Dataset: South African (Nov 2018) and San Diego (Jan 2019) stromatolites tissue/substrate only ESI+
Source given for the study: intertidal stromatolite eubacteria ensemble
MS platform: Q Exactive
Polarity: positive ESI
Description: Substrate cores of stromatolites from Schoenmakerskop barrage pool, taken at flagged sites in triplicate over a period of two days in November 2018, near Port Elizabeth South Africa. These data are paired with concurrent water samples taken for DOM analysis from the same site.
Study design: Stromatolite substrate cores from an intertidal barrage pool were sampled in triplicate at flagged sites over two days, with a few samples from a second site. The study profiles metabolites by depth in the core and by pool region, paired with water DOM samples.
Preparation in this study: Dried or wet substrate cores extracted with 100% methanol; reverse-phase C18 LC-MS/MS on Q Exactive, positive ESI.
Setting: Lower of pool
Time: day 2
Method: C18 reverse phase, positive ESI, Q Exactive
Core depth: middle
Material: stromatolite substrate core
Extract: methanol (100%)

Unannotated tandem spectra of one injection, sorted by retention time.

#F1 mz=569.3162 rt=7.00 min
95.0105:5; 115.0404:3; 193.8820:3; 216.9816:10; 227.0024:4
278.8180:3; 289.0020:15; 291.0187:5; 311.3739:4; 362.8463:3
569.3150:100

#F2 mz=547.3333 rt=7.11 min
83.0492:4; 111.0440:100; 194.9995:26; 251.0260:23; 269.0362:85
547.3314:3

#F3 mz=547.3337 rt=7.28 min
83.0493:3; 88.0259:2; 104.9681:3; 111.0439:99; 194.9994:23
251.0256:20; 269.0363:100; 547.3320:4

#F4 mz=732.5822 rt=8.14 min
81.0700:3; 85.0286:3; 86.0964:4; 113.0595:5; 116.8484:3
184.0733:31; 198.9371:3; 221.2292:3; 230.1984:3; 391.2812:4
442.8217:3; 550.9455:3; 645.5062:100; 658.5375:17; 732.5872:52

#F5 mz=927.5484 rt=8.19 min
529.2059:3; 543.2251:2; 571.2187:100; 589.2330:13; 599.2157:3
612.2445:3; 617.2206:2; 631.2386:10; 649.2507:5; 664.7538:2
905.8007:2

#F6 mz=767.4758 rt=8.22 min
145.1009:5; 201.0728:58; 290.1993:6; 589.4031:15; 767.4683:100

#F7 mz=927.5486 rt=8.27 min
455.1702:4; 469.1485:2; 499.2018:2; 525.2100:2; 529.2093:11
558.2110:4; 571.2188:100; 588.2219:6; 589.2294:16; 599.2155:2
617.2247:9; 631.2401:14; 634.2252:3; 649.2511:29

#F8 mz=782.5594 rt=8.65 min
86.0963:7; 184.0739:32; 191.8012:6; 236.1503:41; 401.8751:5
415.3227:6; 456.3686:7; 474.3802:24; 596.2780:5; 693.5376:18
750.5532:31; 765.5244:11; 782.5591:100

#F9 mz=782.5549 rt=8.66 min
144.1014:7; 184.0732:33; 185.0770:5; 236.1491:28; 425.9731:5
456.3681:8; 474.3777:11; 521.8957:5; 634.4993:10; 678.0596:4
693.5375:33; 747.5135:10; 750.5527:20; 765.5236:16; 782.5547:100

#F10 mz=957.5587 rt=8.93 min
168.9981:5; 203.8015:5; 262.8156:5; 293.9983:6; 512.8360:6
515.1906:15; 574.2061:90; 592.2109:5; 604.2164:27; 647.2335:100
679.2587:9

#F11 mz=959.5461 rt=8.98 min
128.8541:5; 269.9920:4; 383.2828:5; 444.2123:22; 535.2147:8
563.2136:15; 575.2081:11; 576.2042:19; 579.2061:11; 589.1943:45
606.2150:6; 607.2037:94; 621.2178:21; 639.2296:100; 648.2413:9
649.2337:19; 681.2394:24; 780.0531:5; 838.7173:5

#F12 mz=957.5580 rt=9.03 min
81.0622:5; 104.0035:5; 160.8415:5; 383.9946:6; 384.4324:8
515.1894:9; 549.3527:6; 573.1916:10; 574.2042:88; 604.2180:26
646.2135:7; 647.2319:100; 679.2576:8

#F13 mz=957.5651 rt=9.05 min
98.9621:6; 121.0557:6; 145.0156:6; 187.2336:6; 221.0856:6
276.8350:6; 573.1891:14; 574.2046:100; 591.5104:7; 604.2126:24
646.2197:8; 647.2343:90

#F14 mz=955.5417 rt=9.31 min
513.1763:65; 522.1890:2; 523.1561:48; 550.1860:3; 551.1944:9
555.1871:100; 567.1864:4; 572.1898:54; 573.1971:5; 577.1761:3
583.2168:6; 595.1830:7; 609.2012:8; 617.2203:3; 627.2083:93
645.2189:51; 677.2454:33

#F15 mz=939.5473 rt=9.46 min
497.1812:20; 524.1672:8; 556.1948:93; 569.2029:11; 587.2129:3
597.1981:9; 629.2243:100; 661.2507:20

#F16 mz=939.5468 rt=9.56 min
497.1811:16; 524.1654:3; 556.1946:100; 569.2023:8; 587.2125:2
597.2014:2; 629.2237:71; 661.2502:4

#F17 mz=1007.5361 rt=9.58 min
91.8641:4; 184.1998:3; 229.2771:4; 497.1796:10; 524.1642:4
537.4065:4; 556.1951:100; 569.2026:6; 575.1908:7; 607.2131:8
629.2242:62; 639.9826:4

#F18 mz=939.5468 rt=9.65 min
497.1815:15; 524.1655:2; 556.1949:100; 569.2029:7; 629.2239:67
661.2501:4

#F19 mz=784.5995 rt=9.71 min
86.0963:7; 113.0596:13; 124.9996:5; 184.0733:69; 185.0760:6
415.2788:8; 417.2982:8; 571.9448:7; 667.2863:6; 697.5364:100
699.1252:6; 710.5657:17; 738.9354:6; 749.4825:7; 784.6027:56

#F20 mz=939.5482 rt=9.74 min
497.1818:17; 524.1653:2; 556.1949:100; 569.2031:5; 629.2242:63
661.2500:7

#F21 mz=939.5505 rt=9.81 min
497.1821:17; 524.1689:3; 556.1951:100; 557.2020:2; 569.2042:4
629.2243:68; 661.2493:9

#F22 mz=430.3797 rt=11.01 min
121.0651:3; 136.0880:6; 164.0831:49; 164.1153:3; 165.0909:98
166.0938:6; 205.1221:15; 430.3801:100

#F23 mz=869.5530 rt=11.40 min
76.8737:3; 170.9808:3; 242.8169:4; 261.2751:3; 267.9871:3
302.8676:3; 313.1754:4; 338.3660:4; 433.2367:5; 459.2182:9
460.2261:7; 461.2346:8; 463.8549:4; 519.2371:4; 533.2540:100
592.2679:29; 593.2759:93; 869.5509:51

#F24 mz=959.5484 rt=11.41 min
188.2347:4; 305.0883:5; 527.2043:7; 545.2177:39; 577.2404:15
621.2311:100; 649.2277:31; 794.8892:5; 927.5142:23

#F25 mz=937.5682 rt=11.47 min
176.0709:4; 253.1346:22; 389.1717:10; 400.1643:14; 404.1961:90
416.1531:4; 431.1837:5; 432.1921:22; 460.1859:16; 492.2128:100
505.2238:7; 507.2006:7; 523.2344:37; 539.2308:6; 599.2487:36
609.2338:6; 627.2442:88; 659.2703:65

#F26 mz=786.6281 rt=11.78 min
85.0285:3; 109.1016:2; 113.0598:8; 124.0869:87; 142.1229:2
395.3141:3; 417.2975:11; 430.3308:4; 699.5533:100; 712.5828:17
786.6205:57

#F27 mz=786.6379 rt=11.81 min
124.0869:100; 417.2975:4; 699.5530:31; 712.5840:6

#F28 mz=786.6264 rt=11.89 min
85.0286:5; 113.0595:6; 124.0868:53; 131.0835:2; 303.1413:3
395.3163:4; 404.4472:2; 417.2968:10; 419.3148:3; 430.3252:3
490.2905:2; 504.3596:3; 575.3149:2; 699.5531:100; 712.5859:24
786.6220:62

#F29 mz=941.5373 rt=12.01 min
91.8645:7; 235.7838:6; 396.9236:6; 527.2047:100; 559.2299:19
581.2381:29; 663.2420:8; 682.1165:7; 806.6681:5; 891.5883:6
941.5428:10

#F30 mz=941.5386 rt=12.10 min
499.2103:4; 527.2050:100; 549.2137:4; 559.2311:20; 581.2392:29
587.2266:2; 603.2206:6; 631.2161:11; 663.2430:5; 859.5394:7
881.5157:14; 941.5387:11

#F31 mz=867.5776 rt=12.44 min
105.1189:2; 205.1629:2; 214.8130:3; 410.0600:3; 463.2485:4
477.2671:7; 489.2664:5; 507.2754:15; 508.0032:3; 521.2930:8
523.3068:6; 549.3238:9; 551.3025:33; 567.3326:4; 577.3167:58
594.3194:42; 595.3279:80; 609.3210:4; 849.5720:4; 867.5783:100

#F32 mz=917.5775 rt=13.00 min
505.2204:8; 506.2305:5; 521.2175:22; 537.2491:3; 547.2333:3
551.2621:5; 565.2441:3; 579.2592:100; 581.2360:9; 597.2762:2
607.2569:9; 623.2488:6; 638.2742:23; 639.2808:84; 917.5771:40

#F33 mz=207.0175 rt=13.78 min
83.0607:3; 115.9640:100; 116.9719:5; 124.0870:5; 133.9745:21
148.0869:12; 149.0712:5; 156.9908:4; 165.1135:18; 165.9913:9
166.0980:7; 184.0015:12; 189.1137:4; 190.0976:8
